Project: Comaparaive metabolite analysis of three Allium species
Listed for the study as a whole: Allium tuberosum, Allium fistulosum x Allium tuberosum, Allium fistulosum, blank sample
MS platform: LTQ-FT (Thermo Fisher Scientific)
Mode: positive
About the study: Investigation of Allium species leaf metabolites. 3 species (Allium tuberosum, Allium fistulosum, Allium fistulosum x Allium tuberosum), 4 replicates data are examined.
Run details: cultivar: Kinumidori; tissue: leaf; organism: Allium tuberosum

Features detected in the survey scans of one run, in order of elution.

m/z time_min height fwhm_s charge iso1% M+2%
615.407 51.24 3.2e4 19 1 43 -
618.433 51.24 3.1e4 31 - - -
521.138 51.24 2.3e4 69 - - -
537.160 51.24 2.0e4 39 - - -
611.159 51.24 2.0e4 68 - - -
235.175 51.24 1.9e4 25 - - -
704.226 51.24 1.4e4 45 - - -
783.594 51.26 1.8e4 22 - - -
1012.313 51.26 1.8e4 16 - - -
1139.730 51.26 1.6e4 68 - - -
811.908 51.26 1.5e4 19 - - -
1120.140 51.26 1.4e4 19 - - -
757.591 51.26 1.3e4 22 - - -
702.540 51.26 1.3e4 18 - - -
776.220 51.26 1.2e4 22 - - -
601.428 51.31 3.8e4 13 - - -
1139.698 51.31 2.9e4 368 - - -
758.589 51.31 1.4e4 16 - - -
704.198 51.34 1.2e4 88 - - -
782.556 51.36 5.8e4 12 - - -
810.374 51.39 2.3e4 9 - - -
614.487 51.39 2.2e4 13 - - -
1141.667 51.41 8.2e4 376 - - -
889.240 51.41 2.0e4 32 1 65 -
519.132 51.41 1.4e4 15 - - -
811.406 51.44 3.1e4 16 - - -
810.887 51.44 1.6e4 7 - - -
556.166 51.44 1.2e4 19 - - -
1133.751 51.44 1.2e4 19 - - -
810.955 51.44 1.2e4 40 - - -
609.227 51.46 1.3e4 33 - - -
693.236 51.48 2.9e4 12 - - -
782.558 51.51 4.9e4 26 - - -
677.261 51.51 2.6e4 7 - - -
818.919 51.51 1.8e4 10 - - -
641.273 51.51 1.4e4 18 - - -
1124.726 51.53 1.9e4 46 - - -
576.106 51.53 1.3e4 18 - - -
927.274 51.53 1.2e4 22 - - -
378.029 51.56 4.9e4 20 - - -
612.292 51.56 1.7e4 42 - - -
758.548 51.56 1.5e4 29 - - -
658.512 51.56 1.3e4 7 - - -
1140.701 51.58 2.2e4 132 - - -
1123.754 51.58 1.4e4 12 - - -
630.204 51.61 1.5e4 39 - - -
658.513 51.61 1.4e4 6 - - -
555.177 51.66 8.0e4 405 - - -
742.199 51.66 2.8e4 188 - - -
810.437 51.66 2.3e4 29 - - -
783.560 51.66 2.1e4 23 - - -
810.402 51.69 5.5e4 78 - - -
701.401 51.69 1.5e4 50 - - -
815.373 51.69 1.2e4 9 - - -
575.108 51.71 3.4e4 163 - - -
553.264 51.71 3.1e4 12 - - -
818.418 51.71 1.8e4 89 - - -
519.132 51.71 1.5e4 36 - - -
1141.628 51.71 1.3e4 38 - - -
381.037 51.74 5.0e4 23 - - -
607.267 51.74 2.9e4 202 1 52 -
311.995 51.74 1.9e4 47 - - -
756.531 51.74 1.5e4 17 - - -
775.421 51.74 1.4e4 15 - - -
890.239 51.74 1.4e4 12 - - -
520.145 51.76 1.6e4 39 - - -
642.201 51.76 1.3e4 24 - - -
611.279 51.76 1.3e4 23 - - -
1367.857 51.79 3.8e4 43 1 52 -
743.196 51.79 1.9e4 143 - - -
810.874 51.79 1.7e4 34 - - -
555.168 51.79 1.6e4 80 - - -
378.040 51.81 5.1e4 14 - - -
760.579 51.81 2.2e4 48 - - -
685.190 51.84 4.3e4 364 - - -
702.231 51.84 1.9e4 33 1 40 -
1075.313 51.84 1.8e4 22 - - -
1103.713 51.84 1.5e4 34 - - -
704.214 51.87 6.5e4 191 - - -
1189.708 51.87 1.8e4 14 - - -
237.188 51.87 1.4e4 28 - - -
687.186 51.89 1.7e4 74 - - -
570.460 51.89 1.5e4 37 - - -
609.314 51.92 1.8e4 96 - - -
741.199 51.94 5.1e4 304 - - -
382.030 51.94 3.2e4 148 - - -
554.169 51.94 3.1e4 243 - - -
628.186 51.94 2.7e4 114 - - -
779.234 51.94 2.2e4 115 - - -
810.890 51.94 1.6e4 23 - - -
810.455 51.94 1.4e4 124 - - -
539.139 51.94 1.3e4 19 - - -
309.998 51.97 4.7e4 62 - - -
1124.726 51.97 2.0e4 31 1 63 -
1139.731 51.97 1.4e4 16 - - -
556.166 51.97 1.2e4 8 - - -
235.185 51.99 2.2e4 6 - - -
818.987 51.99 1.6e4 19 - - -
812.996 51.99 1.2e4 19 - - -
724.146 52.02 1.8e4 74 - - -
